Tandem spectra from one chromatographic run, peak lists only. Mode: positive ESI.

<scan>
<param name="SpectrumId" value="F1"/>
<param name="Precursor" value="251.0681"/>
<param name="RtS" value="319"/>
<mz>251.069 232.144 231.135 154.062 237.095 93.070 217.815 117.041 145.105 86.069 129.002 152.081</mz>
<intensity>100 1 1 1 1 1 1 1 1 1 1 1</intensity>
</scan>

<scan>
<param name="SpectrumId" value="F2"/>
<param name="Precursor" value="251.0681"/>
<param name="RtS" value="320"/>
<mz>251.068 134.063</mz>
<intensity>100 1</intensity>
</scan>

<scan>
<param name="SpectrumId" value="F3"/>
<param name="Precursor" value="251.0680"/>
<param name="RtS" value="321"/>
<mz>251.068 238.095 109.105 196.069 188.951 141.026</mz>
<intensity>100 1 1 1 1 1</intensity>
</scan>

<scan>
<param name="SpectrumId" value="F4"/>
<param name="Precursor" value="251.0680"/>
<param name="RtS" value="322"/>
<mz>251.069 120.048 195.063 137.058 161.103 194.147 111.074 113.099 217.060 97.066 246.015 170.072 215.940 191.011 198.987 107.088 137.097 224.987 229.089 191.184 165.045 181.087 194.093 237.093 209.114 99.001</mz>
<intensity>100 2 2 1 1 1 1 1 1 1 1 1 1 1 1 1 1 1 1 1 1 1 1 1 1 1</intensity>
</scan>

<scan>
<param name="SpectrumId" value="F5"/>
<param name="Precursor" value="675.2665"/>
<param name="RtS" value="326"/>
<mz>629.220 675.268 630.228 497.180 631.224 524.173 496.180 229.085 556.199 498.195 349.140 597.196 647.235 598.203 515.195 528.202 469.182 525.177 587.210 632.230 471.162 570.206 514.175 530.208 557.201 485.165 569.199 470.179</mz>
<intensity>100 98 79 56 30 25 22 22 19 18 18 18 17 17 15 14 13 12 12 12 11 11 11 10 10 10 10 10</intensity>
</scan>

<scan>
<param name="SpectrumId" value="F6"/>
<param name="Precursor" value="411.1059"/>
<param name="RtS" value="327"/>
<mz>411.108 409.258 405.124 315.105 193.109 229.076 369.177 362.108 371.105 369.105 259.097 281.088 83.050 273.073 286.988 300.153 402.743 149.130 212.901 221.080 239.116 313.035 357.675 109.102 162.054 181.086 301.252 408.241</mz>
<intensity>100 24 7 7 6 4 4 4 4 4 3 3 3 3 3 3 3 3 3 3 3 3 3 3 3 3 3 3</intensity>
</scan>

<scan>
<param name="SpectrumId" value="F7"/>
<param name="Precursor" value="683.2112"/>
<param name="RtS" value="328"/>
<mz>455.132 425.087 456.137 440.108 426.092 457.137 441.112 473.136 427.089</mz>
<intensity>100 31 24 20 5 5 3 1 1</intensity>
</scan>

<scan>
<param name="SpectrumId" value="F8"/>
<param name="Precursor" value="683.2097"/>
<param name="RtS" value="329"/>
<mz>455.131 456.134 425.085 440.113 457.139 441.106 397.090 426.090 427.096 349.138 473.145 496.163 361.230 681.328 253.140</mz>
<intensity>100 24 18 11 4 3 3 3 2 1 1 1 1 1 1</intensity>
</scan>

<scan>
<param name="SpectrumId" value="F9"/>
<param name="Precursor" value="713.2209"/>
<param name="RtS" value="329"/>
<mz>455.133 456.133 425.087 383.150 440.106 384.150 441.116 457.139 426.083 711.385 283.099 455.066 427.089 324.151 229.088 323.146 281.078 429.347 277.148 397.095 457.101 197.077 317.113 442.118 336.091 253.186 328.154 191.104</mz>
<intensity>100 25 18 14 14 5 5 5 3 3 3 2 2 2 2 2 2 2 2 2 2 1 1 1 1 1 1 1</intensity>
</scan>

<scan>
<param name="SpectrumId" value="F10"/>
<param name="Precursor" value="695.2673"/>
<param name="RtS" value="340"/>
<mz>323.147 395.110 365.064 324.150 396.115 380.086 366.067 397.118 578.663 325.151 381.087 578.162 373.130</mz>
<intensity>100 71 21 20 16 9 4 2 2 2 2 1 1</intensity>
</scan>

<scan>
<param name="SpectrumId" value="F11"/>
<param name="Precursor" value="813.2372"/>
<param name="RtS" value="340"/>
<mz>395.111 365.063 396.116 380.087 441.117 442.120 366.065 397.117 381.089 413.117 811.401 367.068 411.077 373.123 422.075 233.099 396.272 438.193 443.122 347.053</mz>
<intensity>100 34 22 15 10 3 3 3 3 2 2 1 1 1 1 1 1 1 1 1</intensity>
</scan>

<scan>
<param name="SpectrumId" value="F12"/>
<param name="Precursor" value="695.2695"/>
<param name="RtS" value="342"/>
<mz>437.195 441.118 438.195 442.124 411.072 426.095 259.098 323.147 395.111 365.062 693.364 81.068 412.078 133.102 260.102 381.258 135.119 439.197 359.104 445.344 330.103 165.089 83.086 436.141 479.701 693.296 334.211 557.244</mz>
<intensity>100 66 29 9 9 6 5 4 3 3 3 3 2 2 2 2 2 2 2 2 2 2 2 2 1 1 1 1</intensity>
</scan>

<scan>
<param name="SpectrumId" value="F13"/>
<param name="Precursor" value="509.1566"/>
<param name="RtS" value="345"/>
<mz>281.078 251.069 282.082 299.090 252.072 269.081 259.099 386.108 401.114 410.109 300.095 227.069 322.099 270.081 301.098 253.076 272.051 255.137</mz>
<intensity>100 46 18 16 7 7 3 3 2 2 2 1 1 1 1 1 1 1</intensity>
</scan>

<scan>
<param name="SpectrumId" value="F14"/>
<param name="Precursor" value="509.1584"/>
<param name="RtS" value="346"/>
<mz>281.078 251.069 282.078 359.113 252.071 299.089 119.087 300.088 165.092 462.195 507.166 133.102 506.320 149.130 506.379 234.000 249.078 259.037 269.081 253.177 203.186 175.110 241.107 449.297 472.124 291.092 393.135 453.190</mz>
<intensity>100 64 23 11 10 10 9 9 8 8 8 8 8 7 7 6 6 6 6 6 5 5 5 5 5 5 5 5</intensity>
</scan>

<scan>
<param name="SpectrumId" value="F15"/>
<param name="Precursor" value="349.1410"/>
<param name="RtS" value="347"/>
<mz>349.145 175.041 203.176 109.062 219.107 257.066 183.086 105.070 277.221 205.185 334.136 201.089 331.049 221.039 191.087 303.204 309.100 171.107 161.136 171.981 307.152 347.226 245.189 267.086 307.088 332.188 201.998 240.022</mz>
<intensity>100 15 8 8 8 8 7 7 7 7 7 6 6 6 6 6 6 6 5 5 5 5 5 5 5 5 5 5</intensity>
</scan>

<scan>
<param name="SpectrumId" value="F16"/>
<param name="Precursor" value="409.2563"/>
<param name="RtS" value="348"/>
<mz>409.260 229.088 203.067 407.172 375.102 281.073 134.061 406.227 370.106 338.214 293.050 272.064 266.111 112.064 267.066 146.062 149.025 160.042 273.268 319.226 81.070 238.976 253.122 112.086 212.065 393.057 137.057 183.063</mz>
<intensity>100 5 5 4 4 4 4 4 4 4 4 4 3 3 3 3 3 3 3 3 3 3 3 3 3 3 3 3</intensity>
</scan>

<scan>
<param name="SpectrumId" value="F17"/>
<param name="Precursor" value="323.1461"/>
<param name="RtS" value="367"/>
<mz>270.077 323.148 255.052 281.077 227.057 271.080 242.083 282.084 199.062 256.054</mz>
<intensity>100 21 21 7 4 4 3 2 2 1</intensity>
</scan>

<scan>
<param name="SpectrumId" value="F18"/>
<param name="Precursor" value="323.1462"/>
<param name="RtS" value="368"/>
<mz>270.076 323.147 281.077 255.055 282.085 271.083 227.062 241.050 297.109 299.100 285.114 290.079 225.090 213.058 239.063 266.086 241.087 201.055 217.047 199.066 214.087 254.057 168.058 245.116 305.126 229.051 302.686 136.052</mz>
<intensity>100 76 20 18 6 4 4 3 3 3 3 3 2 2 2 2 2 2 2 2 2 2 2 2 2 2 2 1</intensity>
</scan>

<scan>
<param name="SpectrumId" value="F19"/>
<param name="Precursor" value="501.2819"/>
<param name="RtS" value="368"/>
<mz>501.282 259.096 273.060 229.086 274.068 245.061 272.054 189.056 244.061 243.105 281.112 227.066 131.047 465.244 323.140 498.303 499.284 201.056 283.123 356.656 445.108 441.150 277.163 442.136 254.099 136.074 211.076 242.072</mz>
<intensity>100 11 6 6 5 4 4 3 3 3 3 2 2 2 2 2 2 2 2 2 2 2 2 2 2 2 2 2</intensity>
</scan>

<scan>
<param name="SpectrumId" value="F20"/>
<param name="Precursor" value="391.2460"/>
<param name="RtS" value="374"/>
<mz>389.125 391.247 359.073 341.069 389.229 374.101 360.079 331.080 273.036 316.051 197.006 356.086 373.091 298.049 349.140 165.055 313.067 343.080 358.102 199.081 355.078 79.054 173.129 107.090 332.086 299.063 389.016 284.901</mz>
<intensity>100 55 37 12 10 8 8 7 6 5 4 4 4 4 3 3 3 3 3 3 2 2 2 2 2 2 2 2</intensity>
</scan>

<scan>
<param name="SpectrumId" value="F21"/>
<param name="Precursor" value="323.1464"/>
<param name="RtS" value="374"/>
<mz>323.148 281.077 280.131 299.091 219.078 282.090 281.143 270.070 255.063 269.117 231.093 241.051 183.079 153.068 200.059 211.077 229.094 239.068 321.191 203.068 291.074 283.077 300.090 306.146 238.091 245.056 297.117 276.070</mz>
<intensity>100 23 11 11 4 4 4 4 3 3 3 3 3 3 2 2 2 2 2 2 2 2 2 2 2 2 2 2</intensity>
</scan>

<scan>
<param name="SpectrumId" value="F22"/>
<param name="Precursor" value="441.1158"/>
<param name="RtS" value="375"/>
<mz>441.118 411.069 438.250 341.161 196.086 175.146 434.218 229.088 233.049 211.063 319.107 142.080 180.147 316.104 201.012 297.178 217.082 239.117 218.124 253.042 334.187 402.098 427.098 123.039 345.113 368.078 424.256 195.050</mz>
<intensity>100 5 5 4 3 3 3 3 3 3 3 3 2 2 2 2 2 2 2 2 2 2 2 2 2 2 2 2</intensity>
</scan>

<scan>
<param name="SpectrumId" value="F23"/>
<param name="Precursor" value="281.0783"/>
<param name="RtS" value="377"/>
<mz>281.078 268.091 263.085 131.086 120.079 277.038 123.083 160.873 230.930 267.084 135.083 251.106 241.148 229.092 113.060 248.158 279.123 200.048 207.061 223.098 270.139 144.082 279.074</mz>
<intensity>100 9 8 7 7 6 6 6 6 6 6 5 5 5 4 4 4 4 4 4 4 2 2</intensity>
</scan>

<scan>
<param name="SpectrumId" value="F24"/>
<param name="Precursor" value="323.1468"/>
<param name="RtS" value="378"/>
<mz>323.147 281.081 299.091 282.082 241.047 290.084 321.207 239.070 209.075 296.053 213.054 153.068 294.077 225.095 258.121 132.092 183.074 164.062 300.097 203.036 199.170 226.058 297.113 196.058 238.118 157.069 268.059 85.070</mz>
<intensity>100 30 10 9 5 5 5 3 3 3 3 2 2 2 2 2 2 2 2 2 2 2 2 2 1 1 1 1</intensity>
</scan>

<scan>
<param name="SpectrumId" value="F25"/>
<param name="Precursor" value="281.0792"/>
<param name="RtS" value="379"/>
<mz>281.076 123.070 249.768 97.101 201.163 279.232 81.034 137.131 159.009 121.028 191.097 192.152 199.874 121.098 132.087 225.092 113.060 116.079 203.171 279.196 131.083 81.068 227.068</mz>
<intensity>100 11 10 8 7 7 7 6 6 6 5 5 5 5 5 5 5 5 5 4 4 4 4</intensity>
</scan>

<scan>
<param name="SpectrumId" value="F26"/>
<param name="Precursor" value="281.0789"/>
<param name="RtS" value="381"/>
<mz>281.080 262.146 137.095 209.084 249.071 122.103 126.000 167.064 90.977 154.022 85.016 109.082 268.084 201.978 245.974 259.095 91.053 155.070 220.992 201.168 111.112 237.005 149.130 261.085 152.156 209.139 213.053 123.082</mz>
<intensity>100 10 8 8 7 7 7 7 7 7 7 7 7 6 6 6 6 6 6 5 5 5 5 5 4 4 4 4</intensity>
</scan>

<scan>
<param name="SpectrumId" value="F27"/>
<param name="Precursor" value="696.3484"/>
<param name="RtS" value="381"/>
<mz>437.196 537.300 353.269 261.220 438.195 538.314 358.164 335.259 159.116 243.210 325.113 696.344 539.303 91.039 109.099 262.230 354.261 219.050 127.040 347.092 358.654 441.121 121.103 487.200 175.152 455.112 694.332 163.060</mz>
<intensity>100 74 62 37 26 24 22 15 14 14 12 11 11 10 10 9 9 8 8 8 7 7 7 6 6 6 6 6</intensity>
</scan>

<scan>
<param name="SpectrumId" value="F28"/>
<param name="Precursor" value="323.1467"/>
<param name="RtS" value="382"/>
<mz>323.148 281.079 297.114 299.087 227.068 255.064 291.203 239.066 241.052 271.095 259.092 290.083 282.080 183.085 280.087 164.065 270.085 155.084 243.068 93.066 213.049 151.099 185.015 163.113 289.084 321.138 321.280 321.168</mz>
<intensity>100 36 8 7 6 5 5 5 4 4 4 4 4 3 3 3 3 3 3 2 2 2 2 2 2 2 2 2</intensity>
</scan>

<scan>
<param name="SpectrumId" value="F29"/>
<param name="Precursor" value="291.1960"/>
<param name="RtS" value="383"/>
<mz>251.067 291.197 269.082 273.183 252.069 275.198 131.083 179.110 247.210 81.069 270.123 279.084 230.083 149.012 109.102 121.063 235.051 265.136 117.071 244.103 91.054 123.120 83.050 188.917 162.106 107.084 133.063 216.062</mz>
<intensity>100 99 20 18 11 10 10 8 6 6 5 5 5 5 5 5 5 5 4 4 4 4 4 4 4 4 4 4</intensity>
</scan>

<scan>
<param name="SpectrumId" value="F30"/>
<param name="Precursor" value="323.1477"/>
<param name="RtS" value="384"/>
<mz>323.147 281.079 282.082 297.111 299.089 239.072 229.049 189.066 271.102 227.081 255.071 142.080 212.838 201.117 203.038 210.064 253.073 283.083 241.055 298.096 212.014 225.097 229.088 291.004 321.151 81.070 156.057 321.248</mz>
<intensity>100 39 9 8 7 5 4 3 3 3 3 2 2 2 2 2 2 2 2 2 2 2 2 2 2 2 2 2</intensity>
</scan>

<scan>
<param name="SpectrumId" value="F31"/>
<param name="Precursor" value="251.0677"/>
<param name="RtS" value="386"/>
<mz>251.068 190.125 195.064 109.101 107.068 189.177 137.097 120.045 219.084 135.076 207.078 222.070 207.029 197.090 235.145 168.996 167.066 217.076 189.005 131.082</mz>
<intensity>100 14 13 11 9 8 8 8 8 8 8 7 7 7 7 6 5 5 5 4</intensity>
</scan>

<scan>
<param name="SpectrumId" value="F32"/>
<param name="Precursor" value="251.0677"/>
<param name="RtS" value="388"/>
<mz>251.069 195.062 230.047 177.044 235.207 248.056 166.080 96.089 233.203 221.109 167.002 209.939 233.116 189.053 174.091 179.149 205.090 195.098 168.078 191.926</mz>
<intensity>100 16 12 10 10 10 9 9 9 9 8 8 8 7 6 6 6 5 4 3</intensity>
</scan>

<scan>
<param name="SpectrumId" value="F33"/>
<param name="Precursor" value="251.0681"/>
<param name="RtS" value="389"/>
<mz>251.071 195.063 97.100 245.098 215.128 220.103 232.119 247.090 137.094 165.124 205.046 179.034 148.117 210.079 137.059 177.055 163.145 121.028 216.019 186.097</mz>
<intensity>100 11 9 9 8 8 8 8 7 7 7 7 6 6 5 5 5 4 4 3</intensity>
</scan>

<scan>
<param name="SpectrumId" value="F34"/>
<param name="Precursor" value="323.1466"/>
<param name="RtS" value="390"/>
<mz>323.147 281.079 294.076 295.079 239.071 321.202 241.050 268.061 282.080 309.093 299.091 259.092 233.137 213.054 297.110 271.099 300.094 291.085 95.086 285.110 81.072 153.071 201.087 248.070 183.079 266.081 198.070 215.069</mz>
<intensity>100 41 35 14 13 11 9 8 8 7 6 6 6 6 6 6 5 4 4 3 3 3 3 3 3 3 3 3</intensity>
</scan>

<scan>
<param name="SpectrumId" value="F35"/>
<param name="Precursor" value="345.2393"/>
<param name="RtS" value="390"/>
<mz>243.176 343.228 81.031 345.244 163.113 125.057 343.121 330.076 143.066 244.179 107.086 313.074 189.136 227.065 155.069 150.031 129.955 226.067 269.111 257.155 245.119 163.147 170.075 232.156 95.084 119.092 311.057 109.102</mz>
<intensity>100 80 75 67 63 39 36 31 29 27 27 23 22 21 18 18 17 17 17 16 15 15 15 15 14 14 14 14</intensity>
</scan>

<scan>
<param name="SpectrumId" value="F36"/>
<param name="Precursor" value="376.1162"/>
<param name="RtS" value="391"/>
<mz>376.119 211.059 196.038 367.109 360.092 153.020 259.100 229.048 286.063 212.067 344.028 229.090 343.083 116.067 320.116 331.028 150.034 281.053 344.083 356.244 176.047 274.045 170.094 284.154 334.168 345.061 177.087 272.048</mz>
<intensity>100 40 16 11 11 10 9 8 8 7 7 6 6 6 5 5 5 5 5 5 5 5 5 5 5 5 4 4</intensity>
</scan>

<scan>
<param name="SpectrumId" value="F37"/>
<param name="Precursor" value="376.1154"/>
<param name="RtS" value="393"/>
<mz>376.120 271.059 345.065 290.124 345.169 374.131 367.105 354.127 289.160 133.101 239.143 287.226 134.044 364.063 289.080 328.081 327.046 353.099 355.145 357.283 282.103 307.112 343.078 374.250 129.091 277.166 329.136 357.203</mz>
<intensity>100 27 21 18 18 16 16 16 14 14 14 13 12 12 12 12 12 12 12 12 11 11 11 11 11 11 11 11</intensity>
</scan>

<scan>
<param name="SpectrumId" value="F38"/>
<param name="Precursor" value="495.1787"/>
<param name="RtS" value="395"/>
<mz>251.067 267.101 268.104 247.124 269.080 246.124 252.072 285.111 387.171 245.119 291.108 248.126 286.117 337.274 265.082 387.140 270.214 266.082 282.099 251.160 274.088 253.085 244.051 263.241 269.211 131.056 250.141 155.080</mz>
<intensity>100 97 23 19 16 15 14 12 9 8 8 7 7 7 6 5 5 5 5 4 4 4 4 4 4 3 3 3</intensity>
</scan>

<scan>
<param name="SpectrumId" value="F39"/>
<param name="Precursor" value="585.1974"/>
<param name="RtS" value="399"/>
<mz>585.200 539.194 540.196 557.202 541.197 558.203 509.150 523.164 243.171 481.156 482.141 583.307 281.082 239.069 510.164 269.205 324.156 323.138 270.113 483.162 497.174 496.180 327.161 422.150 453.247 498.150 337.016 271.092</mz>
<intensity>100 49 40 31 18 12 12 9 9 8 8 8 8 8 7 6 6 6 6 6 6 6 5 5 5 5 5 5</intensity>
</scan>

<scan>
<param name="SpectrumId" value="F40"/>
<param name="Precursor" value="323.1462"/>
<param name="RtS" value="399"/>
<mz>323.147 294.075 281.076 239.070 227.069 241.047 282.086 295.082 189.053 213.055 271.099 93.070 129.073 250.089 266.078 280.100 225.083 290.085 305.696 255.061 116.053 131.002 312.134 83.087 229.066 289.122 232.113 240.120</mz>
<intensity>100 62 31 11 10 8 7 6 5 5 5 5 4 4 4 4 4 3 3 3 3 3 3 3 3 3 3 3</intensity>
</scan>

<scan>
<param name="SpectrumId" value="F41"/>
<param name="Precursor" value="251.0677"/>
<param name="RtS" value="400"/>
<mz>251.068 105.070 195.062 219.080 123.043 177.049 224.210 107.046 177.167 194.095 215.191 109.065 159.117 97.993 149.113 163.146 135.117 249.131 202.045 162.131</mz>
<intensity>100 24 24 19 18 17 17 16 16 16 13 13 12 10 10 10 9 9 9 8</intensity>
</scan>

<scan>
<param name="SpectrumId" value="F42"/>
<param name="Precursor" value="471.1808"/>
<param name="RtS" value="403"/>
<mz>189.056 471.183 229.087 203.070 175.039 363.085 245.114 269.119 243.137 255.102 241.086 231.102 297.137 190.056 187.037 231.065 308.143 349.081 243.097 469.329 469.223 283.137 299.159 303.112 215.074 324.172 204.073 303.078</mz>
<intensity>100 94 83 53 43 35 29 27 27 23 23 21 21 20 20 16 16 16 15 15 14 14 13 13 12 12 11 11</intensity>
</scan>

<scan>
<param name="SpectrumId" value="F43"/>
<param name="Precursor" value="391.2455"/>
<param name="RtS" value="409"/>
<mz>391.246 389.122 277.137 349.139 359.080 175.118 313.063 331.081 350.140 356.094 374.097 156.035 197.011 158.098 341.191 368.103 243.063 314.064 298.047 119.079 281.073 271.104 110.011 270.084 206.834 352.112 173.130 333.256</mz>
<intensity>100 23 16 11 8 7 4 3 3 3 3 3 3 2 2 2 2 2 2 2 2 2 2 2 2 2 2 2</intensity>
</scan>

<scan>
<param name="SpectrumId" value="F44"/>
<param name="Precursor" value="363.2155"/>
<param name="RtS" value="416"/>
<mz>363.217 361.237 177.127 199.125 361.078 313.141 340.235 361.119 233.068 140.963 180.079 263.189 77.004 174.949 193.094 241.081 336.029 148.048 231.091 170.111 332.076 238.071 259.094 269.160 110.109 187.979 259.169 293.884</mz>
<intensity>100 10 9 8 7 7 7 6 6 6 6 6 5 5 5 5 5 5 5 5 5 4 4 4 4 4 4 4</intensity>
</scan>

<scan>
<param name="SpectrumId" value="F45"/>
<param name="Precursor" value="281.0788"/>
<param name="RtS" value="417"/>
<mz>281.081 279.138 172.075 95.087 272.264 241.093 118.919 171.014 220.933 251.084 125.017 209.035 237.128 149.122 262.142 107.083 261.069 274.997 265.772 184.069 205.192 240.103 104.108 167.039 193.013 277.099 233.223 261.224</mz>
<intensity>100 17 12 11 11 10 10 10 10 9 8 8 8 8 8 7 7 7 7 6 6 6 6 6 6 5 5 5</intensity>
</scan>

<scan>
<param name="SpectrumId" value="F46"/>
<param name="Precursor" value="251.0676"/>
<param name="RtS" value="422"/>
<mz>251.067 195.062 123.121 135.085 158.104 111.110 165.087 199.141 171.999 127.004 119.087 215.086</mz>
<intensity>100 19 15 14 13 10 10 10 9 8 6 6</intensity>
</scan>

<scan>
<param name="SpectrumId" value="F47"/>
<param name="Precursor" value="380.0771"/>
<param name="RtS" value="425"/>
<mz>380.077 313.145 134.059 186.050 218.116 360.179 116.048 152.064 217.012 371.105 230.096 215.039 361.180 131.085 257.080 229.089 225.083 231.156 145.104 217.069 267.112 197.078 203.037 226.085 152.096 152.988 336.171 135.061</mz>
<intensity>100 35 28 12 12 11 6 5 4 4 4 4 4 4 4 3 3 3 3 3 3 3 3 3 3 3 3 3</intensity>
</scan>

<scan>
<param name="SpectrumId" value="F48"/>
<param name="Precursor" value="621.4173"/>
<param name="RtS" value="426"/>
<mz>621.418 619.378 380.077 363.212 618.371 610.240 550.222 361.233 360.223 382.080 381.077 479.207 349.178 389.122 601.365 523.237 463.209 85.098 447.214 255.163 449.192 477.196 493.222 282.090 296.120 566.256 610.699 227.071</mz>
<intensity>100 22 22 10 8 6 6 6 6 5 4 4 4 4 4 3 3 3 3 3 3 3 3 3 3 3 3 3</intensity>
</scan>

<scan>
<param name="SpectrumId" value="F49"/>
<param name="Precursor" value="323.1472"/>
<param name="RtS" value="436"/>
<mz>323.147 281.078 297.110 269.084 299.092 271.098 321.248 239.071 253.122 145.067 241.044 85.102 229.046 200.039 228.070 156.037 203.034 243.066 255.064 292.098 160.075 178.225 185.061 241.130 247.094 282.078 292.779 135.078</mz>
<intensity>100 46 12 11 9 9 9 7 7 6 6 6 6 6 6 5 5 5 5 5 4 4 4 4 4 4 4 4</intensity>
</scan>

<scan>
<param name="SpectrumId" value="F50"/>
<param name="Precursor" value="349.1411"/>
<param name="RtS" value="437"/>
<mz>349.144 195.122 89.059 163.072 239.236 347.259 131.026 133.088 264.080 249.107 147.010 215.144 225.025 284.057 202.107 281.103 129.072 315.171 247.083 249.164 193.075 333.065 264.136</mz>
<intensity>100 12 4 4 4 4 3 3 3 3 3 3 3 3 3 3 3 2 2 2 2 2 1</intensity>
</scan>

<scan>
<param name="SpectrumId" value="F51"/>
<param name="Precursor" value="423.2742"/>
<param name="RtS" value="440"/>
<mz>149.132 273.067 261.224 423.277 81.069 147.115 109.101 421.289 135.117 127.041 187.146 244.060 119.084 339.224 351.211 274.077 337.170 105.074 109.028 159.116 161.133 257.156 107.085 97.028 258.041 295.160 173.114 175.120</mz>
<intensity>100 84 72 64 62 59 55 55 53 51 47 47 45 45 45 44 44 43 41 41 40 40 38 36 36 36 35 35</intensity>
</scan>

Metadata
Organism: Citrus sinensis
MS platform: maXis 4G
Preparation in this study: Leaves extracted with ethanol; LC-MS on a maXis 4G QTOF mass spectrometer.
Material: leaf
Extract: ethanol
Method: maXis 4G LC-MS
Project: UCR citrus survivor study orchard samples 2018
